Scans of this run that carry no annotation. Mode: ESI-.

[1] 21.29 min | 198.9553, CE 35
65.013  9
66.009  6
74.993  53
91.029  6
106.040  8
130.040  7
132.983  81
145.040  6
154.958  4
157.051  7
158.035  4
159.055  3
172.051  16
172.062  9
172.070  4
172.976  100
173.977  5
198.954  9

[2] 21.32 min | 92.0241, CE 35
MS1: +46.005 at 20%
50.002  7
65.013  100
92.024  56

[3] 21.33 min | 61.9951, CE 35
60.992  1
61.987  100
61.995  52

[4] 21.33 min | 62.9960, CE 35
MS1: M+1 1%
62.996  100

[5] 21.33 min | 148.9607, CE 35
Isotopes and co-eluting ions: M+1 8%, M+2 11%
65.013  2
74.993  56
106.040  5
107.024  2
148.961  100

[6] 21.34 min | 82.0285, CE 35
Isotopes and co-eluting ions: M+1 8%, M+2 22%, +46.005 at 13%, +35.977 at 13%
55.018  1
64.018  6
65.997  10
66.009  4
82.029  100

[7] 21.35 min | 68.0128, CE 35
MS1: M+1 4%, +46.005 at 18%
50.002  33
65.997  3
68.013  100

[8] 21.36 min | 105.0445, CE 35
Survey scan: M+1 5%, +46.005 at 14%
64.018  25
65.013  7
78.034  2
105.045  100

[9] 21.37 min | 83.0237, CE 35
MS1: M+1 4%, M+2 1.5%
65.013  2
65.997  1
68.000  1
83.024  100

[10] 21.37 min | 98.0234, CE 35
66.008  5
68.024  2
70.028  2
73.001  1
80.013  2
80.024  2
98.023  100

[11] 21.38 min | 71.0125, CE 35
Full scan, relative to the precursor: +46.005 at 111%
55.433  6
64.417  6
71.013  100

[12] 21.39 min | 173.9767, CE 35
65.013  29
65.997  17
74.993  58
76.990  29
91.029  12
92.024  13
105.045  13
106.040  20
121.039  13
132.056  17
133.040  32
133.051  25
134.035  65
134.981  100
148.051  62
148.961  80
152.983  12
157.051  12

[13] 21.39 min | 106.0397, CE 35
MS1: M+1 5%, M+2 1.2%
64.018  11
65.013  13
79.029  1
106.040  100

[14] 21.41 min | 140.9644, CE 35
63.961  6
74.993  100
99.055  4
114.008  4

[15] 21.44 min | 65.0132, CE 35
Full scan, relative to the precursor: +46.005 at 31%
64.005  2
65.013  100

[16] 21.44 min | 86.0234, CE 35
58.029  3
68.013  5
75.970  3
86.023  100

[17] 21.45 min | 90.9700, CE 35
50.002  11
56.891  1
59.966  1
64.006  1
64.018  1
65.013  1
67.069  1
74.990  11
75.986  1
77.003  1
90.970  100

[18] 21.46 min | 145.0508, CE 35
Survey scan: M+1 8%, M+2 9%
64.018  5
65.013  7
77.013  11
91.029  4
105.032  3
118.040  100
145.051  37

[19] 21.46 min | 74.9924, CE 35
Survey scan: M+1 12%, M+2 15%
74.993  100

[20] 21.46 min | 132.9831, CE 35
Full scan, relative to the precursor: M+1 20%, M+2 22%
64.018  1
65.013  3
67.029  1
74.992  9
82.040  1
91.029  4
92.013  1
92.024  1
92.032  1
93.000  2
105.045  1
106.040  3
106.048  1
132.983  100

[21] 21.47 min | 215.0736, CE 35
65.957  11
66.965  22
74.992  3
92.049  2
93.053  4
132.983  3
138.039  3
139.042  2
142.996  5
144.000  6
144.008  5
147.100  8
148.961  15
149.115  14
159.011  2
174.940  4
192.951  3
215.073  100

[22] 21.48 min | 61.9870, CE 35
60.992  1
61.987  100
61.995  53

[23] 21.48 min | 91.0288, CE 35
50.002  23
59.966  2
64.018  3
65.013  4
74.990  25
91.029  100

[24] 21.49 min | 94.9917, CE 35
76.969  100
94.992  65

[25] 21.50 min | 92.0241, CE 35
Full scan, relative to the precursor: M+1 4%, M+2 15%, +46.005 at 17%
50.002  8
65.013  100
92.024  59

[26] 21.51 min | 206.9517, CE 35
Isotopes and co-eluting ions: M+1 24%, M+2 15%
74.992  1
132.983  7
148.961  1
188.941  1
206.952  100

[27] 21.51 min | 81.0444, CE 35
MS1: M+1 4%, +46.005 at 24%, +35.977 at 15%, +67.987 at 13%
63.961  1
64.018  6
65.013  18
81.045  100

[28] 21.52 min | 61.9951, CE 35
60.992  1
61.987  100
61.995  55

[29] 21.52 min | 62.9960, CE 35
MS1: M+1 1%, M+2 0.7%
62.996  100

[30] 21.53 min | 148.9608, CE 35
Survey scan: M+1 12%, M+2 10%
74.993  64
106.040  5
148.961  100

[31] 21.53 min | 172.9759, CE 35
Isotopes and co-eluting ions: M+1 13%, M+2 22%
65.013  9
67.029  3
74.993  49
81.045  3
90.970  11
91.029  7
106.040  5
119.024  9
130.040  3
131.035  4
132.056  15
132.983  100
133.984  3
146.035  14
146.071  6
154.947  5
154.959  20
172.976  87

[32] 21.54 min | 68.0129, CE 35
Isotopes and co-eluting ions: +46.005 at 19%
50.002  37
65.997  3
68.013  100

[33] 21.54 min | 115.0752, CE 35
65.013  5
71.013  11
71.049  29
73.039  37
74.024  5
74.993  56
89.013  13
115.075  100

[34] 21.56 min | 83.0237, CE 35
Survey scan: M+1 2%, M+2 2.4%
65.013  2
65.997  1
68.000  1
83.024  100

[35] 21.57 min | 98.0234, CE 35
66.009  4
70.029  4
72.935  1
72.990  1
80.013  4
80.024  3
82.114  1
98.023  100

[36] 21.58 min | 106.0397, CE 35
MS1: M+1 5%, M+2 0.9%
64.018  11
65.013  15
79.029  1
106.040  100

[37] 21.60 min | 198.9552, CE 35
65.013  7
65.997  5
66.008  6
74.993  54
91.029  5
105.045  4
106.040  7
130.040  9
132.983  84
145.051  3
157.051  9
169.967  4
172.051  18
172.062  8
172.070  5
172.087  4
172.976  100
198.955  10

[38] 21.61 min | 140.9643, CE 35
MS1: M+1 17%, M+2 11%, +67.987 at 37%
63.961  5
74.992  100
99.055  4

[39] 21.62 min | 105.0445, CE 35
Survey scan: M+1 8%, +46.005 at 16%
64.018  26
65.013  7
76.990  1
78.034  2
105.045  100

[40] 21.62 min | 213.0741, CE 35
63.961  11
64.969  20
65.968  2
66.965  1
92.049  3
93.053  3
136.043  3
137.046  2
141.000  3
142.004  5
147.100  7
148.112  1
149.115  11
156.012  1
157.015  2
213.078  100

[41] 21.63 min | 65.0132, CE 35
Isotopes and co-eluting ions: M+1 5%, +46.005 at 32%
64.005  2
65.013  100

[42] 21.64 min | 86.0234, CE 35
68.013  3
68.991  2
75.993  2
86.023  100

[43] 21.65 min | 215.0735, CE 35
65.957  11
66.965  22
74.993  2
92.049  3
93.053  4
132.983  2
138.038  3
139.042  2
142.996  4
144.000  5
144.008  5
147.100  9
148.961  18
149.115  13
174.940  5
188.954  2
192.951  3
215.074  100

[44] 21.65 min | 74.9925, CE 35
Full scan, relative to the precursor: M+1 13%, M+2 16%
74.993  100

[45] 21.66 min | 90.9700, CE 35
50.002  15
64.018  2
65.013  1
74.990  12
80.940  1
90.970  100

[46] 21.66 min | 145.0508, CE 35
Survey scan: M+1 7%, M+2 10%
64.018  5
65.013  6
77.013  12
91.029  3
118.040  100
119.024  3
145.051  44

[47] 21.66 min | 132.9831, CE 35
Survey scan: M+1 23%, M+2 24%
65.013  4
65.997  1
67.029  1
74.992  9
82.040  1
91.029  5
92.024  1
92.032  1
93.000  3
106.040  4
132.983  100

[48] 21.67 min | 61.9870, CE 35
60.992  1
61.987  100
61.995  53

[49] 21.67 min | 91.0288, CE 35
50.002  23
57.003  1
59.966  2
64.018  5
64.930  1
64.936  1
65.013  2
74.990  17
91.029  100

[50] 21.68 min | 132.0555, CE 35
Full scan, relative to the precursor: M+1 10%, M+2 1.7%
50.002  5
64.018  7
65.013  16
67.029  70
74.993  10
81.045  20
91.029  100
105.045  31
132.056  94

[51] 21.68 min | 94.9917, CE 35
68.013  3
76.969  100
94.992  67

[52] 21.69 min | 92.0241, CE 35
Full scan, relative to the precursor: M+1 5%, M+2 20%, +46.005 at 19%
50.002  6
65.013  100
92.024  62

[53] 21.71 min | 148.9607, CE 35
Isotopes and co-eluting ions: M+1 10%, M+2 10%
65.013  2
65.997  2
74.993  53
106.040  5
148.961  100

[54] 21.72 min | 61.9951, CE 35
60.992  1
61.987  100
61.995  54

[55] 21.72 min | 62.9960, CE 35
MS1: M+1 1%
62.996  100

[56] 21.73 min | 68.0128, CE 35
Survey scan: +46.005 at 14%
50.002  36
65.997  3
68.013  100

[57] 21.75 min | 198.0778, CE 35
65.013  47
74.993  42
78.918  18
80.916  20
90.970  10
91.029  13
106.040  27
130.040  22
132.056  18
132.983  51
141.001  12
144.056  31
156.056  32
157.051  37
158.059  9
171.067  100
172.976  67
198.078  64

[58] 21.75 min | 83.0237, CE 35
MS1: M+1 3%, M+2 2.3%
65.013  2
65.997  1
68.000  1
83.024  100

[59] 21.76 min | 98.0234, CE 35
54.922  1
63.063  1
66.008  4
68.024  1
70.029  4
70.885  1
80.013  3
80.024  4
98.023  100

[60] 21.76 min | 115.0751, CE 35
59.013  8
64.018  5
65.013  6
71.013  7
71.049  18
73.039  38
74.993  52
89.013  12
109.910  4
115.075  100

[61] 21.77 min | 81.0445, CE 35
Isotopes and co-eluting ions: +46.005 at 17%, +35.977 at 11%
64.018  5
65.013  16
81.045  100

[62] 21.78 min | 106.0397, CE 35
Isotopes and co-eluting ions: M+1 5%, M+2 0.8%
64.018  11
65.013  15
79.029  1
106.040  100

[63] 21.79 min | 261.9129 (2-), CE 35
60.992  10
74.993  23
215.937  14
222.944  16
224.943  9
231.948  13
235.933  26
236.434  12
244.938  26
248.923  25
249.424  8
257.929  100
258.429  33
258.444  7
261.913  68
270.918  35
271.420  16
428.885  15

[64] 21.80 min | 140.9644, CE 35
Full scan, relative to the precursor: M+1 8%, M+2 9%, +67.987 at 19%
63.961  6
74.993  100
99.055  3

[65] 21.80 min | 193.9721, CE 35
58.028  2
61.987  3
135.055  3
167.044  2
170.876  2
191.975  3
193.972  100

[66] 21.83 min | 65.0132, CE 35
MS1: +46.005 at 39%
64.005  3
65.013  100

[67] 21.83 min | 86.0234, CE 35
54.728  3
58.028  3
61.494  3
66.796  3
68.013  4
72.491  3
72.644  3
72.730  3
72.733  3
77.684  3
86.023  100

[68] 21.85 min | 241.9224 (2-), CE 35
74.993  69
75.993  10
202.954  13
215.093  12
215.943  27
215.953  9
216.444  10
217.272  36
228.933  43
228.945  20
229.433  23
229.445  14
237.949  12
241.922  100
250.441  11
250.939  16
251.440  10
330.935  9

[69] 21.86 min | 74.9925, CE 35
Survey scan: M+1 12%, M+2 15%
74.993  100

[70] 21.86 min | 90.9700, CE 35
50.002  14
59.966  1
64.018  3
65.013  1
74.989  12
90.970  100

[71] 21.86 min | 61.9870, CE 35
60.992  1
61.987  100
61.995  56

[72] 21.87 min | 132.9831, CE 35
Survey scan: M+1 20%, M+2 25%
65.013  3
67.029  1
74.993  10
82.040  1
91.029  2
92.024  1
92.032  1
93.000  2
106.040  2
132.983  100

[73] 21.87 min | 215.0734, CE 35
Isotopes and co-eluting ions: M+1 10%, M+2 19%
65.957  11
66.965  21
74.993  3
92.049  2
93.053  4
132.983  3
138.038  3
142.996  3
144.000  4
144.008  6
147.100  9
148.961  19
149.115  14
158.007  2
159.011  3
174.940  4
192.951  3
215.074  100

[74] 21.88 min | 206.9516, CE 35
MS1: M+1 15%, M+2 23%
74.993  1
132.983  6
188.941  1
206.952  100

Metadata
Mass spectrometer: Q Exactive
Run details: setting: Puget Sound seawater, 8 m depth, summer; method: HILIC negative mode DDA; dose: 90 nM; time: 96 hours; treatment: 13C7,15N-labelled homarine; material: marine particulate matter on filter; latitude and longitude as deposited: 48.15 N, 123.01 W
Title: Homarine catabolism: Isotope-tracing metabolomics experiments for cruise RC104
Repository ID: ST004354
